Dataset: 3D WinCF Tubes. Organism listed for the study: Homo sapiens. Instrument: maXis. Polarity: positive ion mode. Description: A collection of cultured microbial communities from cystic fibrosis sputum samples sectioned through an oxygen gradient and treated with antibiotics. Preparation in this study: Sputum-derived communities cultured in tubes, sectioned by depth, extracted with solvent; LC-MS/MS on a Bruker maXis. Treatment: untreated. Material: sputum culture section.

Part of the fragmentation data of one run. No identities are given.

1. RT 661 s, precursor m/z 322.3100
strong (>30%): 322.3112
medium (5-30%): 97.0553 110.0578 137.0938 150.1331 172.0582 176.0654 180.0788 180.1375 187.8242 212.0389 213.1171 217.0322 220.9061 225.2408 236.2097 240.1302 254.0620 255.1341 264.1246 277.1223 279.2775 282.0916 282.1317 287.1892 303.1400 320.1603

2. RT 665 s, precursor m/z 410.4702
strong (>30%): 410.4686
medium (5-30%): 85.1092 96.0547 142.0341 168.0320 175.1086 184.0694 186.2169 193.0879 198.0975 199.0527 214.2641 240.9402 242.2781 247.1321 281.1099 284.9759 286.1650 310.2321 311.2812 322.2519 338.3306 340.1429 351.1781 353.2635 366.2747 369.0114 408.3494

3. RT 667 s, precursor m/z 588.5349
strong (>30%): 588.5392
medium (5-30%): 90.9728 110.0704 134.0202 190.0647 191.1075 207.2037 223.1423 268.9599 270.2786 311.2891 313.2632 322.9919 332.9781 333.1993 353.2533 373.2286 382.2807 394.0965 436.9781 467.5506 495.5482 527.2497 545.3544 546.3715 573.3773 585.4460 585.4879

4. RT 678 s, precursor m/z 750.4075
strong (>30%): 709.3838 710.3850 711.3770
medium (5-30%): 97.1024 146.9831 164.0043 184.0740 205.1010 251.0883 251.1436 252.0945 268.9675 269.1011 298.0060 308.1487 494.8821 515.3472 516.2772 577.5233 586.9918 614.5378 645.5052 655.3098 687.4729 712.3939 746.5418 747.5005 748.5079

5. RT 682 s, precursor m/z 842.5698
strong (>30%): 842.5732
medium (5-30%): 87.0438 120.9655 153.0672 166.0948 184.0694 203.1288 216.9173 219.9345 269.9970 280.1543 290.8753 366.1863 383.3766 421.2641 429.2905 462.1237 473.9801 539.2427 579.8820 721.4741 722.5094 725.5989 780.5467 780.6992 781.5577 839.5679 840.4973

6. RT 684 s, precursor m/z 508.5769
strong (>30%): 508.5783
medium (5-30%): 88.0723 102.0926 136.0385 254.2822 256.2678 256.2946 264.2680 270.3157 282.2805 282.3139 284.2899 324.3566 396.3790 492.5416 505.3648 506.5276
weak (<5%): 83.0838 86.0930 240.2646 242.2871 250.1377 263.9327 266.2890 283.1596 283.2532 287.7338 462.5161

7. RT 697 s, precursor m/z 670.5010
strong (>30%): 558.3726 670.5032
medium (5-30%): 90.9767 125.1400 135.0071 177.0850 184.8827 192.0376 221.0835 226.9475 247.9649 249.2657 257.0204 263.9599 285.2420 308.2525 311.2928 323.2601 327.8726 433.2673 446.2626 557.4067 567.7794 572.5593 604.4119 628.5258 668.5587 668.5947

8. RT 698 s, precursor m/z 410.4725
strong (>30%): 410.4720
medium (5-30%): 44.9709 110.1039 145.1384 149.1289 154.0950 162.0445 171.0273 172.0739 179.0654 180.9657 182.0965 183.1059 184.0782 186.0686 194.0962 195.1049 207.0982 256.2677 271.1588 298.3348 302.1374 324.1938 343.2199 362.1413 391.3186 404.0044 408.3349

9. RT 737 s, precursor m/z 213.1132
strong (>30%): 213.1149
medium (5-30%): 98.0938 106.0535 129.0482 131.0567 131.0794 132.0645 133.0784 135.0509 144.0817 148.0456 156.0554 161.0866 170.0795 171.0947 172.0842 173.0959 175.0461 176.0601 184.1104 185.0746 187.0975 196.0665 197.1024 199.1206 205.0747

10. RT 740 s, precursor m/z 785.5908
strong (>30%): 146.9793 184.0731 279.0851 297.1036 723.4857
medium (5-30%): 86.0953 145.0905 156.9060 179.0640 185.0759 200.1206 216.9211 217.0834 235.0977 261.0762 264.2701 270.9825 353.1627 434.0374 525.1528 542.4808 599.4941 599.5104 619.5431 684.5844 722.4770 781.5605 782.5729

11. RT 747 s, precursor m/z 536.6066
strong (>30%): 264.2686 265.2709 282.2777 536.6136
medium (5-30%): 123.1179 158.0107 176.0626 206.1977 227.2558 228.2308 237.2197 251.8266 252.2708 256.2610 262.8691 266.2751 268.0934 275.1434 282.2315 283.2787 299.3067 336.3599 343.2266 343.8087 357.1983 457.2490 486.0184 534.3312

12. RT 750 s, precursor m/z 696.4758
strong (>30%): 560.4985 561.5041
medium (5-30%): 90.9749 101.0714 112.0271 158.9921 185.1560 190.0280 190.8990 229.7533 298.0161 312.2970 354.0689 382.8568 395.2503 401.1368 467.3022 505.0506 520.5124 535.3285 562.5115 562.6194 577.4982 577.7132 590.5406 598.4796 627.0671 694.6222

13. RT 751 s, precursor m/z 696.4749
strong (>30%): 560.4995 561.5049
medium (5-30%): 201.1621 202.2180 218.9221 228.9461 233.0215 247.1515 326.2437 327.1348 339.3304 379.0073 389.2614 399.2471 430.9198 493.3115 520.5385 523.0677 560.6157 560.8468 561.6097 562.5006 564.0526 641.0961 693.4395 693.4755
weak (<5%): 525.3980 629.5372

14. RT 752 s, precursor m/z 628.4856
strong (>30%): 560.4998 561.5034
medium (5-30%): 87.9867 562.5059
weak (<5%): 190.0176 194.0892 200.9532 229.1592 262.9395 264.2642 271.2462 279.2301 281.0967 297.2771 341.3503 355.2828 421.2845 422.9140 468.3579 485.3647 490.0663 545.5621 555.4496 559.5048 560.6082 560.6453 575.4769 576.4979

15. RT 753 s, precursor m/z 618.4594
strong (>30%): 560.5017 561.5028
medium (5-30%): 80.9453 82.9427 86.1079 119.0839 205.1026 233.1880 243.7750 247.2010 250.2450 280.2608 283.2605 284.0439 329.2336 336.2936 348.9579 358.0810 480.9690 494.5652 522.6076 560.5726 562.5029 575.3053 615.5150 615.5785 616.4869 616.6074

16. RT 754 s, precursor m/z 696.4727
strong (>30%): 560.4989 561.5004
medium (5-30%): 560.5760 562.5086
weak (<5%): 161.0205 181.0852 253.0798 259.2007 309.2048 322.2375 353.0431 425.3454 443.2822 469.6835 494.5692 505.4279 526.7051 529.6334 548.4395 555.5336 560.2382 560.6193 563.9849 565.2224 597.4835 630.5909 639.5802 693.4863

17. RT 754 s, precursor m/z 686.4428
strong (>30%): 560.5004
medium (5-30%): 133.0871 147.0913 163.0778 163.1489 195.0845 212.0323 239.0432 264.2680 309.2083 338.0966 343.4025 379.2888 400.9796 474.2741 490.4005 495.5068 511.4251 514.7932 552.5998 560.8123 561.5027 562.4838 562.5149 577.3521 635.3944 684.5870 684.6833

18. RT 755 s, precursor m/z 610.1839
strong (>30%): 239.0949 285.0084 299.0605 355.0695 356.0708
medium (5-30%): 149.0475 167.0550 221.0828 222.0840 225.0408 240.0950 241.0892 266.9998 267.9995 281.0504 283.0572 286.0100 287.0096 288.0044 303.0172 344.9788 357.0658 358.0706 400.9880 401.9775 418.9927 419.9994 489.0493

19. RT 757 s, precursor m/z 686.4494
strong (>30%): 560.5006
medium (5-30%): 82.9450 123.1183 234.0157 280.0295 286.9138 311.2937 319.1711 333.2114 370.3591 373.1685 386.8898 472.0418 483.4381 507.1981 515.5320 520.5723 535.8308 544.6603 549.4724 550.9879 560.5751 560.7520 561.5074 562.5135 626.5257 683.6976 684.6479

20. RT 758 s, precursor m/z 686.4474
strong (>30%): 560.5059 561.5104
medium (5-30%): 90.9731 133.9838 169.0472 177.1039 190.0159 215.7577 221.0485 226.9510 288.1339 309.6927 320.2265 414.9904 496.9800 522.4104 560.4062 560.5687 562.5044 564.7202 604.9802 626.5801 628.3776 637.3790 683.4656 683.5956 684.5366 684.5908

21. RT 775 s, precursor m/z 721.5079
strong (>30%): 685.4341
medium (5-30%): 106.9709 107.0756 134.0205 135.1112 153.9717 184.0798 214.1138 216.9212 226.9572 282.2822 295.9363 310.9741 374.2246 380.0034 412.8546 444.3941 483.5291 491.2969 495.2649 517.0081 542.4821 549.2758 551.3230 607.3991 664.4809 685.3058 685.5400

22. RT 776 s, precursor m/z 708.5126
strong (>30%): 495.2682 551.3287 552.3336 607.3925 608.3908 663.4539
medium (5-30%): 90.9768 117.9871 184.0707 216.9153 226.9567 282.2789 311.3036 323.9542 439.2030 496.2694 497.2764 503.2296 522.8188 553.3328 592.5615 609.3993 626.4749 663.5313 664.4598 665.4674 690.0546 705.6149

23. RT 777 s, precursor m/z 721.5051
strong (>30%): 685.4376
medium (5-30%): 146.9832 212.1371 226.9533 261.1605 263.2431 306.0539 445.1394 455.3086 471.8759 495.2720 538.3718 551.3293 552.3324 577.5566 578.5078 585.0068 592.4933 605.5537 607.3845 608.3964 663.4455 666.4934 680.0120 685.3044 685.3748 685.5142 685.7988

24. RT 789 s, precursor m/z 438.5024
strong (>30%): 438.5023
medium (5-30%): 104.0102 105.0039 126.0534 137.0822 142.9340 147.0123 155.9611 158.9694 160.9329 170.0303 171.9930 182.0958 184.8881 186.2256 202.0063 214.0962 226.2114 231.1201 233.0248 233.1493 242.2792 243.2825 248.1277 256.1480 258.1179 270.3191 403.9002
